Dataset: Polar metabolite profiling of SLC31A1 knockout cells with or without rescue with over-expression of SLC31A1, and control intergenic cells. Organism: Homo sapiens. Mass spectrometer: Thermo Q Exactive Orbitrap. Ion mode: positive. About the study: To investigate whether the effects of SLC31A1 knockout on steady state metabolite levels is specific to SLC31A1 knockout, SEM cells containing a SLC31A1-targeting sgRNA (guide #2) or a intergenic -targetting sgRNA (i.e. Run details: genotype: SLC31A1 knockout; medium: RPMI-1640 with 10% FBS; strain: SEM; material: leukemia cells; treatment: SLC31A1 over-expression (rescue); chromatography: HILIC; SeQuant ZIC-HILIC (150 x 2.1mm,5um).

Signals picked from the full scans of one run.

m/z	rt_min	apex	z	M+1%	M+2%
130.159	4.94	7.9e6	1	8	-
166.086	5.02	7.7e7	1	10	-
120.081	5.02	5.0e7	1	9	-
176.113	5.07	7.1e7	-	-	-
129.105	5.07	3.7e7	-	-	-
175.110	5.07	5.8e6	-	-	-
158.117	5.15	3.3e7	1	8	-
111.081	5.15	4.2e6	1	6	-
140.107	5.18	4.9e6	1	10	-
414.006	5.28	4.9e7	1	17	8
220.118	5.28	1.5e7	1	10	-
86.096	5.39	6.3e6	-	-	-
86.096	5.47	1.7e7	-	-	-
353.117	5.49	1.4e7	1	16	5
127.050	5.52	1.1e7	1	5	-
275.197	5.52	4.4e6	1	16	-
111.055	5.55	7.0e7	1	6	-
129.066	5.55	3.4e7	1	5	-
144.982	5.55	1.6e7	1	5	44
173.092	5.55	1.1e7	1	6	-
141.066	5.55	5.6e6	1	6	-
83.060	5.57	5.3e6	-	-	-
132.102	5.60	1.9e8	1	0	-
139.119	5.60	6.4e7	1	0	-
86.096	5.60	4.3e7	-	-	-
133.105	5.60	1.2e7	1	3	-
333.202	5.60	9.8e6	1	16	2
73.076	5.60	4.3e6	-	-	-
159.076	5.65	6.5e6	1	7	-
192.087	5.70	6.0e6	1	8	-
221.092	5.70	4.1e6	1	14	-
204.123	5.73	3.2e7	1	10	-
316.162	5.73	9.1e6	1	13	-
157.061	5.73	8.7e6	1	7	-
338.143	5.76	5.1e6	1	13	-
271.038	5.76	4.9e6	1	12	-
112.051	5.76	4.6e6	-	-	-
284.070	5.84	8.3e6	-	-	-
112.051	5.86	6.2e6	-	-	-
203.139	5.89	5.8e6	1	12	-
112.087	5.94	6.1e6	-	-	-
86.096	6.00	4.5e7	1	6	-
118.082	6.00	4.7e6	-	-	-
92.110	6.02	1.3e7	-	-	-
231.098	6.02	4.2e6	1	11	-
118.082	6.05	4.7e6	-	-	-
118.086	6.07	6.3e8	1	0	1
86.096	6.07	3.9e7	1	6	-
119.089	6.07	3.7e7	1	3	-
118.083	6.10	4.3e6	-	-	-
138.048	6.21	7.3e6	-	-	-
155.054	6.23	9.2e6	1	3	-
133.072	6.23	8.2e6	1	3	-
90.055	6.31	2.2e7	-	-	-
188.071	6.37	1.8e7	1	11	-
205.097	6.37	1.6e7	1	11	-
138.049	6.37	1.2e7	-	-	-
133.032	6.37	1.0e7	1	6	6
150.058	6.39	4.1e7	1	6	4
156.072	6.39	4.0e7	-	-	-
120.065	6.45	7.4e6	-	-	-
102.055	6.47	1.0e7	1	5	-
90.055	6.52	3.9e7	1	3	-
90.091	6.52	1.0e7	1	5	-
331.223	6.55	1.9e8	1	18	2
228.159	6.55	1.6e7	1	12	-
428.205	6.55	6.0e6	1	20	5
189.123	6.55	4.9e6	1	10	-
159.076	6.63	8.8e7	1	7	1
141.066	6.63	6.9e7	1	7	-
73.065	6.63	9.4e6	1	5	-
123.055	6.63	6.4e6	1	6	-
194.102	6.66	7.0e6	1	7	-
176.092	6.66	5.8e6	1	8	-
83.060	6.66	5.0e6	-	-	-
113.107	6.66	4.0e6	1	6	-
166.107	6.74	9.0e6	1	7	-
144.982	6.79	9.0e6	-	-	-
148.097	6.82	4.7e6	-	-	-
333.202	6.87	4.4e7	1	16	2
203.103	6.87	2.1e7	1	8	-
164.092	6.92	1.2e7	1	7	-
214.144	6.92	7.7e6	1	12	-
317.207	6.95	7.5e7	1	16	2
414.189	6.95	1.2e7	1	17	3
436.143	6.95	7.5e6	1	16	-
570.212	6.98	5.8e6	1	26	-
203.139	6.98	5.5e6	1	10	-
201.087	6.98	4.9e6	1	8	-
211.069	6.98	4.8e6	-	-	-
144.065	6.98	4.1e6	-	-	-
127.050	7.00	4.3e7	1	5	-
143.045	7.00	4.1e7	1	6	-
125.035	7.00	2.7e7	1	6	-
139.050	7.00	2.3e7	1	7	-
166.061	7.00	2.1e7	1	8	2
171.076	7.00	1.7e7	1	7	-
109.040	7.00	1.2e7	1	7	-
187.071	7.00	8.6e6	1	7	-
319.186	7.00	7.4e6	1	16	-
